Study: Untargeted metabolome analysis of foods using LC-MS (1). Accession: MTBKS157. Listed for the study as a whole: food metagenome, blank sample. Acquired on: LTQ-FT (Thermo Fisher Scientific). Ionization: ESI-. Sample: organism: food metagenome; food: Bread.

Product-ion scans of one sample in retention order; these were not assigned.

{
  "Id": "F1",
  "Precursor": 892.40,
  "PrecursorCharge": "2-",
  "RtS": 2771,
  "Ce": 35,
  "moz": [674.13,703.09,838.35,846.70,852.79,860.09,861.65,866.28,868.45,869.08,870.48,871.21,874.64,875.52],
  "i": [14,8,4,31,13,14,19,16,100,78,19,4,86,7]
}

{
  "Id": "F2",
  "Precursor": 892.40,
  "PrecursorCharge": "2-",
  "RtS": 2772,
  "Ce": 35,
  "moz": [674.04,681.02,702.90,838.21,846.46,852.53,859.82,861.54,865.35,866.10,868.41,869.06,870.31,874.51],
  "i": [12,4,9,4,18,9,10,12,4,7,100,34,9,58]
}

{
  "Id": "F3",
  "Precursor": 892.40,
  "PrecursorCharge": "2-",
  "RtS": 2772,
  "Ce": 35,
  "moz": [674.47,838.59,846.76,847.41,852.72,861.10,862.02,869.02,870.13,871.12,874.81,875.48,877.76],
  "i": [8,6,9,11,6,5,9,100,4,11,28,14,4]
}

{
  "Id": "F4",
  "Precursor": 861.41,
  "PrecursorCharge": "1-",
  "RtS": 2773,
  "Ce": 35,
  "moz": [281.66,282.42,431.34,546.47,557.34,579.24,693.41,727.62,786.39,799.67,817.49,838.78,843.35,851.90],
  "i": [5,5,38,22,13,5,18,6,8,3,4,6,100,6]
}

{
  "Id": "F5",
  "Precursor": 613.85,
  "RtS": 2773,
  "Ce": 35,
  "moz": [269.10,289.27,389.27,463.40,474.98,499.03,510.56,553.43,583.23,584.49,593.65,595.43,596.12,604.18],
  "i": [40,19,33,25,49,30,31,26,100,23,47,86,37,35]
}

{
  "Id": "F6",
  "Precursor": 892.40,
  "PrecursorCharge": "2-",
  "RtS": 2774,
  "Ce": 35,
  "moz": [674.29,703.09,837.91,846.74,852.79,860.10,861.60,862.51,866.22,868.44,869.12,870.69,874.65,875.59],
  "i": [7,10,8,39,11,14,18,5,13,98,100,22,92,6]
}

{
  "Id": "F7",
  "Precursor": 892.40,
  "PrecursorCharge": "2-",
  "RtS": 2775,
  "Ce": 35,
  "moz": [652.17,674.10,702.97,708.99,837.79,846.48,852.50,853.17,860.02,861.36,865.71,868.58,870.37,874.58],
  "i": [4,10,6,5,4,15,6,4,5,12,7,100,6,42]
}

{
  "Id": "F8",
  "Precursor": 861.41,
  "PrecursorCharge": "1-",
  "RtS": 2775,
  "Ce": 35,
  "moz": [431.26,449.36,528.38,546.28,557.41,675.55,693.39,742.20,763.44,779.71,786.38,799.56,817.55,843.43],
  "i": [54,5,7,6,9,4,22,6,3,6,6,5,4,100]
}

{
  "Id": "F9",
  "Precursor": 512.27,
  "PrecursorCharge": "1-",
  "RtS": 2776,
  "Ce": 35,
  "moz": [468.31],
  "i": [100]
}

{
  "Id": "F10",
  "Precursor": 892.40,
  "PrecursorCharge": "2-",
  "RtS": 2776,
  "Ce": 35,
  "moz": [673.52,674.33,675.01,703.68,709.62,847.03,853.20,860.39,861.09,861.92,869.06,870.99,871.62,875.03],
  "i": [3,4,6,5,5,12,3,6,4,7,100,10,6,40]
}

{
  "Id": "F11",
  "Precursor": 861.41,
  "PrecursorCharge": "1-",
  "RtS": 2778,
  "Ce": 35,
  "moz": [387.51,431.21,546.39,557.37,595.90,675.48,693.41,742.48,786.40,799.40,843.35],
  "i": [4,42,11,12,4,3,15,6,10,5,100]
}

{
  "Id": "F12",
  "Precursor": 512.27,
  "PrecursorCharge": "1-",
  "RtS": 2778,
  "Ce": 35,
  "moz": [468.32],
  "i": [100]
}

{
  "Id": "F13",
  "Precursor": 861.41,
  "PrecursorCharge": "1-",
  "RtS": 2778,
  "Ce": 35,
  "moz": [321.34,385.40,431.25,432.45,527.25,547.50,631.61,694.38,786.62,799.45,837.47,840.64,843.37,844.50],
  "i": [9,7,33,31,7,9,6,11,7,6,9,8,38,100]
}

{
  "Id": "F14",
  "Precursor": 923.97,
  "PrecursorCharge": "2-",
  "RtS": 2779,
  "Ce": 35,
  "moz": [833.88,842.96,843.73,848.02,857.34,863.94,869.66,875.87,878.43,879.08,893.14,894.20,901.54,906.04],
  "i": [41,100,6,5,5,11,19,5,8,34,21,8,10,8]
}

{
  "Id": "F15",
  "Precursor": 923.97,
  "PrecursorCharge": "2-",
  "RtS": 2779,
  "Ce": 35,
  "moz": [791.21,828.58,833.88,834.51,843.20,848.23,864.17,870.27,875.51,879.18,884.49,885.51,893.20,906.08],
  "i": [6,6,19,15,100,5,6,9,8,34,9,7,29,5]
}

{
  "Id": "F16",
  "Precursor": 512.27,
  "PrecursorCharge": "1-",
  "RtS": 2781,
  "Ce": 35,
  "moz": [223.15,468.35],
  "i": [3,100]
}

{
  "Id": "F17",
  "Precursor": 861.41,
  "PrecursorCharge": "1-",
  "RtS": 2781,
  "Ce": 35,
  "moz": [431.19,432.36,528.27,546.50,547.33,557.59,558.38,693.40,694.35,786.37,787.57,825.20,843.39,844.39],
  "i": [42,28,11,26,9,10,8,17,8,8,13,6,100,98]
}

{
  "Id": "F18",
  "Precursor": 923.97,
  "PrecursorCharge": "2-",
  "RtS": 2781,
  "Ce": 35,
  "moz": [712.52,790.57,834.08,843.08,849.14,855.09,864.13,870.10,879.09,880.26,883.90,893.21,901.77,905.65],
  "i": [6,6,32,100,6,13,31,21,61,9,10,19,23,6]
}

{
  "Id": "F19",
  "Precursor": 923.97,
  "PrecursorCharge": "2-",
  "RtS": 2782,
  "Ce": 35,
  "moz": [799.83,812.35,833.96,834.57,843.19,844.04,864.19,870.07,871.01,879.12,883.90,893.24,894.12,906.17],
  "i": [7,10,22,17,100,7,19,16,7,49,13,19,7,11]
}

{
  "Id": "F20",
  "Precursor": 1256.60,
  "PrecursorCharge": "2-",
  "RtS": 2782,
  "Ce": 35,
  "moz": [1104.79,1126.93,1167.89,1168.68,1176.93,1177.59,1190.33,1191.29,1199.28,1203.76,1225.74,1234.79,1926.40,1954.89],
  "i": [22,18,14,8,61,22,6,7,64,10,46,100,7,18]
}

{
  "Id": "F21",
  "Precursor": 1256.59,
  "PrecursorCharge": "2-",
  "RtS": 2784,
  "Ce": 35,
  "moz": [1047.13,1104.72,1126.84,1168.09,1176.91,1177.66,1190.13,1191.31,1199.02,1199.65,1225.80,1234.78,1238.80,1984.85],
  "i": [11,23,20,10,74,26,10,9,36,13,40,100,6,93]
}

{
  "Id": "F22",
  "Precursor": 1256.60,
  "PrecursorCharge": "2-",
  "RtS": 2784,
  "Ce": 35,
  "moz": [1047.33,1104.91,1105.55,1126.99,1168.17,1177.40,1178.21,1191.35,1199.48,1200.15,1217.33,1225.94,1226.65,1235.20],
  "i": [10,11,12,18,8,85,17,11,39,19,5,30,16,100]
}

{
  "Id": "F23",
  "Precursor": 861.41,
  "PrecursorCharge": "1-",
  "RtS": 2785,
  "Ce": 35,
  "moz": [431.14,432.24,528.42,546.48,557.51,693.32,742.21,782.45,786.33,831.63,839.84,843.37,844.46,847.35],
  "i": [45,19,13,12,14,34,11,11,10,8,15,91,100,8]
}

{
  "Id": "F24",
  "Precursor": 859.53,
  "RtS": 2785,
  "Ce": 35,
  "moz": [255.58,281.30,417.31,553.57,579.40,597.60,669.18,689.74,769.48,799.36,812.53,815.56,829.71,846.62],
  "i": [15,100,24,20,49,12,10,15,53,26,42,16,16,20]
}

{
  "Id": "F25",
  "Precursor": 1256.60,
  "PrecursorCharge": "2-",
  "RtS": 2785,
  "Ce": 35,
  "moz": [1046.84,1104.69,1105.98,1167.81,1169.19,1176.61,1177.22,1199.06,1225.60,1226.52,1234.48,1238.23,1241.51,1986.59],
  "i": [10,13,7,11,4,19,27,18,27,10,55,6,7,100]
}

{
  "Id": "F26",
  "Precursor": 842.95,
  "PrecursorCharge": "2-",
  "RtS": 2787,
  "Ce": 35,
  "moz": [676.45,775.23,781.75,783.94,790.62,791.63,799.76,811.86,812.54,818.87,819.49,825.32,828.20,834.08],
  "i": [5,36,4,5,42,6,22,7,7,13,50,10,28,100]
}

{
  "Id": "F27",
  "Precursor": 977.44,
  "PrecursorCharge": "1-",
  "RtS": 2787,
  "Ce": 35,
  "moz": [293.23,317.45,329.41,473.43,491.49,635.45,653.47,779.51,797.47,815.48,941.56,955.16,959.45,960.58],
  "i": [7,5,10,25,40,62,63,7,31,35,6,9,100,7]
}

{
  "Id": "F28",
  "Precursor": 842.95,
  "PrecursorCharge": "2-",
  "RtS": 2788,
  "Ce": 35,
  "moz": [717.63,775.15,784.16,790.62,799.41,800.02,812.21,818.95,819.65,825.14,827.95,828.60,834.13,1563.71],
  "i": [11,100,10,80,23,17,24,49,44,28,31,13,82,12]
}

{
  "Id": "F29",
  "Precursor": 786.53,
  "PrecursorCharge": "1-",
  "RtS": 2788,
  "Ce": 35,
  "moz": [281.38,282.32,283.31,417.01,418.81,419.48,420.35,437.30,699.47,700.42,765.00],
  "i": [5,7,7,18,5,6,5,4,100,86,6]
}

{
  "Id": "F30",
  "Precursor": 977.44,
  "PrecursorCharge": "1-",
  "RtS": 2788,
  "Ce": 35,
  "moz": [329.38,474.42,491.41,492.50,635.36,636.42,653.42,654.47,797.42,798.49,815.47,816.55,959.34,960.36],
  "i": [16,29,86,23,50,36,44,14,21,47,27,29,71,100]
}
